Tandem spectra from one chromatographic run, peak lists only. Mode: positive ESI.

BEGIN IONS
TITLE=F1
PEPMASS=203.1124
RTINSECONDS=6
60.0424 8
71.9504 6
82.9959 100
101.0051 87
101.9445 39
101.9672 7
102.0878 54
105.0655 6
118.0780 6
123.0775 6
128.9456 6
142.0786 8
142.9674 23
143.0093 11
143.0268 12
143.0487 73
161.0604 12
161.0889 16
161.9657 16
162.0017 15
170.1018 6
185.0670 7
END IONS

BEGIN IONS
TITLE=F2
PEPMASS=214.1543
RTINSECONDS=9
85.0429 12
108.1035 3
112.9735 3
113.0363 54
113.9440 5
127.0877 39
155.0834 75
167.0912 10
197.1279 99
197.1533 21
214.1535 100
END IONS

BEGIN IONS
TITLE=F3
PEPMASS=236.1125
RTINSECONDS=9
57.0432 2
57.0727 12
84.0811 2
98.9762 19
110.1145 1
113.0656 8
134.9870 4
153.0533 2
158.0090 2
158.0146 9
159.0656 100
180.1095 3
194.1283 11
201.1040 4
208.1726 4
219.1133 5
219.1256 6
219.1887 8
236.1100 55
END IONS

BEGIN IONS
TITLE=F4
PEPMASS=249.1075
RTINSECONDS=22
104.9923 1
112.8941 9
114.8935 27
116.8914 9
150.9794 8
166.1339 2
166.9511 100
191.0374 8
END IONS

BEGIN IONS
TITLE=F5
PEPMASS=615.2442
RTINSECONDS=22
112.8981 13
114.8941 8
136.9381 9
204.9714 10
268.9969 10
276.9017 8
286.9716 20
292.8782 8
294.8740 19
301.1183 8
315.1336 12
316.9168 8
336.8840 10
432.8561 7
432.9851 9
450.8170 13
450.9729 20
516.8828 9
532.8055 10
532.9793 12
597.2379 42
615.2386 100
END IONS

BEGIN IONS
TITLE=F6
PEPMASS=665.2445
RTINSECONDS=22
112.8967 44
114.8926 45
136.9403 100
207.0188 53
218.9483 47
234.9182 87
268.8316 51
292.8743 76
300.9502 59
302.9387 51
308.8459 62
316.9198 80
318.9140 89
320.9246 74
326.9753 72
332.9032 84
374.8800 51
485.0003 59
488.8413 59
564.9316 91
604.9329 64
605.2601 69
END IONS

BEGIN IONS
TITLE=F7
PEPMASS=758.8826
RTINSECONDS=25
136.9393 12
202.9689 1
218.9429 21
234.9185 10
284.9766 3
300.9456 30
316.9205 42
332.8869 3
332.9023 3
382.9489 6
398.9239 19
414.8936 6
464.9564 8
480.9266 42
496.8981 21
562.9254 22
578.9037 59
594.8773 14
660.9027 24
676.8541 1
676.9006 2
758.8838 100
END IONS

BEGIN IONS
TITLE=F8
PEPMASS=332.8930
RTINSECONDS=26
136.9400 100
176.8736 1
234.9171 82
332.8962 33
END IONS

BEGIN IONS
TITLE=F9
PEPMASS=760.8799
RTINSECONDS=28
112.8986 13
416.8455 99
425.1425 50
760.8775 100
END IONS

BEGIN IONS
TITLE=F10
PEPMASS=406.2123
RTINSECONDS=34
94.0713 4
105.0711 21
106.0729 10
121.0655 9
122.0678 6
123.0712 2
130.0616 3
149.0732 3
212.1168 3
214.0520 4
230.0264 2
268.1298 5
269.1238 2
283.1122 4
284.0226 8
302.0169 4
346.0198 52
361.9518 7
371.1803 3
388.1792 5
389.1885 100
406.2070 29
END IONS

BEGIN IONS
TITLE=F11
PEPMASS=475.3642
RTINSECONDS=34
59.0646 1
83.0879 1
88.1142 6
89.1193 2
100.1143 8
210.1127 1
293.1758 1
293.1871 1
302.1916 3
307.1055 1
313.1355 1
331.1429 2
363.1673 3
375.0612 1
376.2596 65
387.1792 1
413.9167 1
415.2257 3
415.2603 1
415.2879 1
416.2230 1
475.3648 100
END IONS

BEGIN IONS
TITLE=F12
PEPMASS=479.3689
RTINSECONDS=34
60.0811 15
88.1133 11
102.1291 100
103.1327 68
104.1272 6
104.1364 12
337.1046 15
360.2228 15
444.2632 17
461.3430 17
462.3257 30
END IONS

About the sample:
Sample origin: Homo sapiens
Study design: Obese subfertile women underwent a very low energy diet with liquid meal replacement or standard dietary counseling and education. Plasma was profiled before and after the intervention to assess metabolic effects of weight reduction.
Material: plasma
Title: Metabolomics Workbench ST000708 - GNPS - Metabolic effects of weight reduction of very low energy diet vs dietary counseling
